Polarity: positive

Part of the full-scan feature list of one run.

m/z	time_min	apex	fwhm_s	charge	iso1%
514.327	7.32	8.9e3	3	-	-
265.650	7.32	3.1e3	2	-	-
362.235	7.32	2.8e3	3	-	-
548.406	7.32	3.6e3	14	1	34
534.390	7.32	3.5e3	12	-	-
433.270	7.32	3.4e3	8	-	-
340.395	7.33	6.0e3	4	-	-
423.259	7.33	3.4e3	3	-	-
439.236	7.33	1.5e4	3	1	24
355.283	7.33	1.2e4	3	1	28
319.196	7.33	4.8e3	5	1	20
450.298	7.33	4.8e3	5	-	-
437.192	7.33	4.3e3	9	1	26
189.129	7.33	3.6e3	3	2	34
206.107	7.33	3.1e3	3	-	-
456.225	7.33	3.0e3	3	-	-
374.256	7.33	2.5e3	2	2	52
427.287	7.34	8.8e3	3	-	-
536.409	7.34	6.2e3	4	-	-
508.435	7.34	2.8e3	4	-	-
218.151	7.34	2.6e3	19	-	-
284.910	7.35	3.2e3	10	-	-
362.241	7.36	3.1e3	8	-	-
313.273	7.36	2.4e3	15	-	-
124.958	7.36	2.3e3	7	-	-
125.083	7.36	8.0e3	17	-	-
326.305	7.36	4.4e3	5	1	23
538.343	7.37	3.6e3	19	-	-
560.411	7.37	2.5e3	5	-	-
133.063	7.37	4.3e3	109	-	-
165.112	7.37	2.7e3	31	-	-
217.101	7.38	6.4e3	2	-	-
359.243	7.38	3.2e3	3	-	-
311.255	7.38	2.6e3	7	-	-
713.444	7.38	2.6e3	9	-	-
516.384	7.38	3.6e3	15	-	-
359.238	7.38	2.9e3	7	-	-
184.985	7.39	8.9e3	30	-	-
143.959	7.39	6.4e3	26	-	-
399.769	7.39	5.6e3	73	-	-
186.981	7.39	3.5e3	30	-	-
284.913	7.39	3.3e3	3	-	-
362.236	7.39	3.3e3	11	-	-
461.284	7.39	2.5e3	5	-	-
229.142	7.40	5.0e3	3	-	-
604.534	7.40	2.4e3	3	-	-
472.363	7.40	4.8e3	17	-	-
337.104	7.40	4.0e3	20	1	21
504.344	7.40	3.3e3	17	1	27
201.975	7.40	2.7e3	61	-	-
735.416	7.41	1.4e4	3	1	39
496.340	7.41	6.2e3	3	1	23
372.269	7.41	3.5e3	14	-	-
145.954	7.41	3.0e3	30	-	-
559.384	7.41	2.4e3	27	-	-
478.327	7.42	5.5e3	17	-	-
284.910	7.42	3.4e3	5	-	-
217.104	7.43	7.0e3	13	-	-
538.385	7.43	6.7e3	3	1	26
215.092	7.43	4.8e3	198	-	-
514.326	7.43	4.4e3	4	-	-
359.238	7.43	2.9e3	2	-	-
515.358	7.43	2.9e3	50	-	-
384.309	7.44	2.9e3	4	-	-
247.163	7.44	2.5e3	3	-	-
665.461	7.44	6.2e3	4	-	-
427.304	7.44	5.2e3	7	-	-
546.485	7.45	5.2e3	17	1	37
578.515	7.46	4.5e3	21	1	31
526.429	7.46	2.6e3	4	-	-
351.219	7.46	1.1e4	3	1	31
435.181	7.46	6.9e3	3	1	24
293.226	7.46	4.9e3	3	-	-
518.362	7.46	3.0e3	8	-	-
452.170	7.46	2.6e3	3	-	-
768.574	7.46	2.5e3	3	-	-
189.113	7.46	2.5e3	12	-	-
338.340	7.47	3.4e3	8	-	-
247.167	7.47	3.1e3	13	-	-
453.158	7.47	2.8e3	5	-	-
506.495	7.47	2.6e3	28	1	37
383.278	7.48	4.1e3	41	-	-
480.345	7.48	7.4e3	5	1	23
482.407	7.48	2.8e3	3	-	-
679.415	7.49	5.4e3	3	1	41
163.098	7.49	2.6e3	58	-	-
713.446	7.49	2.4e3	4	-	-
125.082	7.49	8.7e3	5	-	-
229.143	7.49	5.4e3	2	-	-
491.274	7.49	3.8e3	4	-	-
560.415	7.49	2.5e3	7	-	-
443.335	7.49	2.4e3	3	-	-
148.087	7.50	3.5e3	30	-	-
437.188	7.50	4.1e3	4	1	27
502.331	7.50	2.9e3	16	1	32
628.536	7.50	2.8e3	41	-	-
332.331	7.51	1.1e4	2	-	-
338.346	7.51	7.5e3	3	-	-
280.098	7.51	6.8e3	7	-	-
319.197	7.51	5.9e3	2	-	-
100.112	7.51	3.7e3	2	-	-
256.263	7.51	1.4e4	4	1	18
665.469	7.51	6.7e3	5	-	-
428.335	7.51	5.4e3	31	-	-
709.491	7.51	3.6e3	30	-	-
625.522	7.51	2.4e3	4	-	-
220.023	7.51	2.4e3	15	-	-
629.548	7.51	2.4e3	22	-	-
359.241	7.52	3.2e3	7	-	-
575.504	7.52	2.8e3	13	-	-
236.070	7.52	2.5e3	3	-	-
357.298	7.52	2.5e3	4	-	-
427.299	7.52	5.2e3	4	-	-
460.271	7.52	3.0e3	26	-	-
381.299	7.53	5.4e3	3	-	-
403.281	7.53	4.0e3	3	-	-
384.307	7.53	2.6e3	2	-	-
713.438	7.53	2.5e3	3	-	-
400.769	7.53	2.5e3	12	-	-
237.219	7.54	1.7e4	3	1	18
142.984	7.54	4.8e3	2	-	-
237.222	7.54	1.8e4	3	-	-
343.286	7.54	1.6e4	26	2	45
311.151	7.54	6.8e3	2	1	33
352.178	7.54	6.5e3	3	1	22
219.210	7.54	5.7e3	3	-	-
334.204	7.54	2.9e3	3	-	-
264.268	7.54	2.7e3	18	-	-
318.227	7.54	2.5e3	3	-	-
781.398	7.55	3.5e3	2	1	45
796.544	7.56	1.2e4	3	1	43
755.492	7.56	5.4e3	3	-	-
148.084	7.56	2.8e3	2	-	-
726.399	7.56	2.7e3	2	-	-
753.360	7.56	1.5e4	3	1	43
378.184	7.56	1.2e4	3	2	39
360.210	7.56	1.2e4	3	2	57
804.399	7.56	1.2e4	3	1	37
325.138	7.56	1.1e4	2	1	19
529.255	7.56	9.5e3	3	1	26
703.449	7.56	5.6e3	3	-	-
585.317	7.56	5.0e3	3	-	-
716.914	7.56	3.8e3	2	-	-
714.951	7.56	3.8e3	1	-	-
490.220	7.56	3.7e3	3	-	-
697.300	7.56	3.2e3	3	1	41
721.558	7.56	3.2e3	3	-	-
107.048	7.56	2.7e3	3	-	-
725.907	7.56	2.5e3	2	-	-
604.536	7.57	3.1e3	14	-	-
625.515	7.57	2.5e3	3	-	-
757.373	7.58	3.1e3	4	1	46
359.165	7.58	9.6e3	3	-	-
713.447	7.58	5.7e3	19	-	-
128.061	7.58	4.5e3	3	-	-
367.189	7.58	3.7e3	3	2	40
131.084	7.58	3.2e3	3	-	-
717.897	7.58	3.0e3	1	-	-
346.273	7.58	2.7e3	2	-	-
91.053	7.58	2.5e3	2	-	-
588.438	7.58	2.5e3	3	-	-
327.216	7.59	2.0e4	3	1	31
235.169	7.59	1.5e4	3	-	-
669.416	7.59	1.4e4	5	1	35
605.550	7.59	8.5e3	62	1	42
687.389	7.59	8.0e3	3	1	45
207.137	7.59	7.8e3	3	-	-
627.533	7.59	6.8e3	32	-	-
712.454	7.59	6.3e3	3	-	-
245.227	7.59	4.9e3	3	-	-
766.572	7.59	4.8e3	4	-	-
850.554	7.59	4.5e3	3	1	32
115.053	7.59	4.0e3	3	-	-
203.178	7.59	3.8e3	3	-	-
739.400	7.59	3.7e3	4	-	-
592.469	7.59	3.5e3	21	1	31
813.685	7.59	3.3e3	32	-	-
358.165	7.59	3.3e3	2	-	-
249.185	7.59	3.3e3	3	-	-
703.848	7.59	3.1e3	3	-	-
601.518	7.59	3.1e3	33	1	35
191.180	7.59	2.7e3	3	-	-
417.200	7.59	2.7e3	5	-	-
443.122	7.59	2.6e3	3	-	-
209.154	7.59	2.5e3	3	-	-
171.118	7.59	2.5e3	2	-	-
728.583	7.59	2.4e3	4	-	-
121.100	7.59	2.4e3	3	-	-
151.147	7.59	2.4e3	4	-	-
167.105	7.59	2.3e3	3	-	-
118.064	7.59	1.8e4	180	-	-
812.608	7.59	7.4e3	34	-	-
603.534	7.59	6.8e3	59	-	-
271.279	7.59	4.4e3	3	-	-
633.516	7.59	4.0e3	2	1	35
223.170	7.59	3.7e3	3	-	-
218.151	7.59	3.3e3	16	-	-
135.116	7.59	3.0e3	3	-	-
177.162	7.59	3.0e3	2	-	-
429.157	7.59	2.6e3	4	-	-
836.606	7.59	2.6e3	3	-	-
675.433	7.59	2.4e3	3	-	-
105.069	7.59	2.3e3	3	-	-
411.180	7.60	7.7e3	4	1	23
566.452	7.60	3.2e3	36	-	-
480.344	7.60	8.4e3	4	1	25
575.504	7.60	2.9e3	13	-	-
565.313	7.61	6.1e3	12	1	28
740.483	7.61	1.3e4	5	-	-
627.535	7.61	6.4e3	27	-	-
313.272	7.62	1.9e4	3	1	19
425.287	7.62	1.9e4	3	1	22
237.219	7.62	3.2e3	3	-	-
583.324	7.62	9.3e3	11	1	31
171.140	7.62	3.1e3	2	-	-
341.304	7.63	1.0e4	13	-	-
448.360	7.63	2.9e3	2	-	-
517.292	7.63	5.4e3	11	1	27
372.269	7.63	2.6e3	7	-	-
455.347	7.63	2.5e3	4	-	-
481.357	7.64	2.8e3	1	-	-
125.082	7.65	9.2e3	4	-	-
516.391	7.65	3.3e3	5	-	-
384.306	7.65	2.7e3	2	-	-
623.316	7.65	1.6e4	13	-	-
407.256	7.65	5.0e3	5	-	-
142.984	7.65	4.0e3	3	-	-
174.126	7.65	3.6e3	3	-	-
189.114	7.65	2.6e3	3	-	-
163.097	7.65	2.5e3	4	-	-
400.766	7.65	2.4e3	25	-	-
369.209	7.66	1.1e4	2	1	19
387.182	7.66	1.4e4	4	1	20
459.286	7.66	6.4e3	11	-	-
460.278	7.66	3.4e3	5	-	-
375.225	7.67	9.6e3	3	-	-
909.544	7.67	2.4e3	4	1	46
645.300	7.67	3.3e3	15	-	-
577.520	7.68	4.9e3	60	-	-
546.486	7.68	6.7e3	8	-	-
666.478	7.68	6.0e3	31	1	32
624.317	7.68	4.2e3	13	-	-
790.554	7.68	3.3e3	20	-	-
236.073	7.68	2.9e3	4	-	-
189.164	7.68	2.9e3	1	-	-
193.158	7.68	2.5e3	3	-	-
319.194	7.69	1.8e4	3	1	17
281.247	7.69	1.6e4	3	-	-
850.550	7.69	8.4e3	3	1	43
768.578	7.69	7.0e3	4	1	34
538.343	7.69	6.4e3	26	-	-
798.537	7.69	6.1e3	12	-	-
447.248	7.69	5.2e3	10	1	24
742.533	7.69	4.8e3	32	-	-
782.851	7.69	4.6e3	3	-	-
848.542	7.69	4.2e3	2	1	37
876.571	7.69	4.1e3	3	1	42
713.439	7.69	3.8e3	3	-	-
175.147	7.69	3.4e3	3	-	-
723.498	7.69	3.4e3	13	-	-
836.613	7.69	3.2e3	17	-	-
793.546	7.69	3.1e3	2	-	-
303.217	7.69	2.7e3	3	-	-
161.131	7.69	2.5e3	3	-	-
376.319	7.69	2.4e3	3	-	-
441.371	7.69	2.4e3	4	-	-
469.230	7.69	2.4e3	4	-	-
325.212	7.69	1.1e4	3	1	17
481.364	7.69	1.1e4	4	1	37
700.489	7.69	1.0e4	3	1	33
335.164	7.69	7.8e3	3	1	20
344.240	7.69	5.1e3	4	1	34
360.221	7.69	4.8e3	3	-	-
182.961	7.69	4.1e3	96	-	-
639.390	7.69	3.8e3	3	1	45
393.199	7.69	3.4e3	3	-	-
362.244	7.69	3.3e3	4	-	-
824.555	7.69	3.3e3	14	-	-
792.582	7.69	3.0e3	3	-	-
625.519	7.69	2.4e3	19	1	44
603.539	7.70	6.7e3	3	1	41
338.341	7.70	5.2e3	11	-	-
498.450	7.70	4.0e3	3	-	-
802.519	7.70	3.6e3	4	-	-
341.160	7.70	3.5e3	3	-	-
547.489	7.70	2.6e3	8	-	-
423.362	7.70	3.3e3	4	1	38
265.250	7.71	6.9e3	3	-	-
166.102	7.71	3.2e3	3	-	-
357.299	7.72	7.8e3	3	-	-
265.253	7.72	6.5e3	2	-	-
679.509	7.72	3.2e3	30	-	-
645.291	7.72	2.4e3	4	-	-
865.516	7.72	2.3e3	9	-	-
407.319	7.72	1.3e4	3	1	26
709.496	7.72	3.7e3	5	-	-
794.598	7.72	3.0e3	4	-	-
716.551	7.73	1.3e4	3	1	35
429.296	7.73	1.3e4	3	1	25
721.503	7.73	5.2e3	3	-	-
734.567	7.73	5.1e3	42	-	-
415.235	7.73	7.3e3	3	1	27
185.115	7.73	7.2e3	74	-	-
353.265	7.73	6.1e3	3	-	-
718.579	7.73	3.1e3	7	-	-
239.234	7.73	2.8e3	2	-	-
909.541	7.73	2.3e3	4	1	57
205.632	7.74	2.9e3	3	2	39
473.264	7.74	2.4e3	5	-	-
280.098	7.74	3.6e3	4	-	-
399.257	7.74	3.1e3	14	-	-
516.382	7.74	3.1e3	11	-	-
678.505	7.75	9.8e3	23	-	-
677.479	7.76	6.9e3	3	-	-
284.910	7.76	3.7e3	36	-	-
271.158	7.76	2.4e3	6	-	-
825.485	7.77	2.6e3	6	-	-
217.104	7.77	7.0e3	8	-	-
229.142	7.77	5.6e3	2	-	-
709.489	7.77	3.7e3	2	-	-
190.106	7.77	2.5e3	17	-	-
633.453	7.78	7.9e3	3	1	31
427.305	7.78	5.6e3	39	-	-
236.073	7.78	4.1e3	8	-	-
369.348	7.78	2.4e3	4	-	-
510.354	7.79	1.9e4	3	1	20
460.272	7.79	3.2e3	22	1	46
384.305	7.79	2.9e3	4	-	-
361.234	7.79	1.3e4	49	-	-
210.127	7.79	6.7e3	3	-	-
604.438	7.79	2.6e3	6	-	-
589.426	7.80	1.0e4	3	1	36
437.194	7.80	5.1e3	37	1	26
709.495	7.80	4.2e3	17	-	-
69.994	7.80	4.0e3	28	-	-
574.384	7.80	1.8e4	3	1	28
104.106	7.80	5.8e3	8	-	-
166.105	7.80	4.6e3	40	-	-
280.095	7.80	3.7e3	5	-	-
331.262	7.81	1.2e4	3	1	22
375.227	7.82	7.4e3	3	-	-
325.213	7.82	3.8e3	3	-	-
387.184	7.82	3.7e3	2	-	-
337.104	7.82	3.6e3	35	-	-
523.419	7.82	2.4e3	3	-	-
513.475	7.82	1.6e4	3	1	17
545.402	7.82	1.3e4	3	1	32
441.252	7.82	9.0e3	3	-	-
383.330	7.82	9.0e3	3	-	-
247.241	7.82	8.8e3	2	-	-
538.485	7.82	7.4e3	4	1	33
218.151	7.82	3.2e3	13	-	-
384.323	7.82	3.2e3	2	-	-
534.395	7.82	2.7e3	3	-	-
248.055	7.82	2.6e3	30	-	-
721.409	7.82	2.3e3	3	-	-
536.371	7.83	1.4e4	3	-	-
413.266	7.83	1.1e4	17	1	27
558.357	7.83	5.3e3	4	-	-
338.343	7.83	5.1e3	11	-	-
362.237	7.83	3.7e3	13	-	-
376.274	7.83	2.8e3	2	-	-
365.318	7.83	2.7e3	4	-	-
558.351	7.83	5.6e3	4	-	-
606.556	7.83	3.0e3	9	-	-
559.370	7.83	2.4e3	3	-	-
479.395	7.84	3.6e3	3	-	-
438.501	7.84	2.9e3	3	-	-
91.008	7.85	3.6e3	24	-	-
92.503	7.85	2.9e3	27	-	-
600.401	7.85	1.2e4	4	1	31
345.208	7.85	3.6e3	3	-	-
452.396	7.86	9.9e3	3	1	24
435.368	7.86	7.3e3	3	-	-
351.226	7.86	5.6e3	3	-	-
400.304	7.86	4.2e3	70	1	26
289.250	7.86	3.8e3	3	-	-
480.427	7.87	2.9e3	3	-	-
413.324	7.87	1.8e4	2	1	24
391.341	7.87	8.5e3	3	1	28
371.100	7.87	7.1e3	3	1	31
355.068	7.87	5.2e3	3	1	33
566.419	7.87	3.5e3	16	-	-
436.394	7.87	3.5e3	2	-	-
559.130	7.88	1.6e4	3	1	42
539.348	7.88	7.5e3	3	-	-
369.297	7.88	4.5e3	3	1	22
100.956	7.89	6.8e3	25	-	-
100.510	7.89	5.7e3	28	-	-
91.504	7.89	1.7e4	25	-	-
167.986	7.89	4.6e3	63	-	-
794.585	7.89	3.5e3	9	-	-
248.055	7.89	3.0e3	5	-	-
165.990	7.90	1.2e4	27	-	-
724.519	7.90	4.2e3	22	-	-
280.095	7.90	4.0e3	4	-	-
865.525	7.90	3.8e3	26	-	-
98.961	7.91	1.9e4	25	-	-
99.513	7.91	1.4e4	28	-	-
893.558	7.91	4.5e3	20	1	42
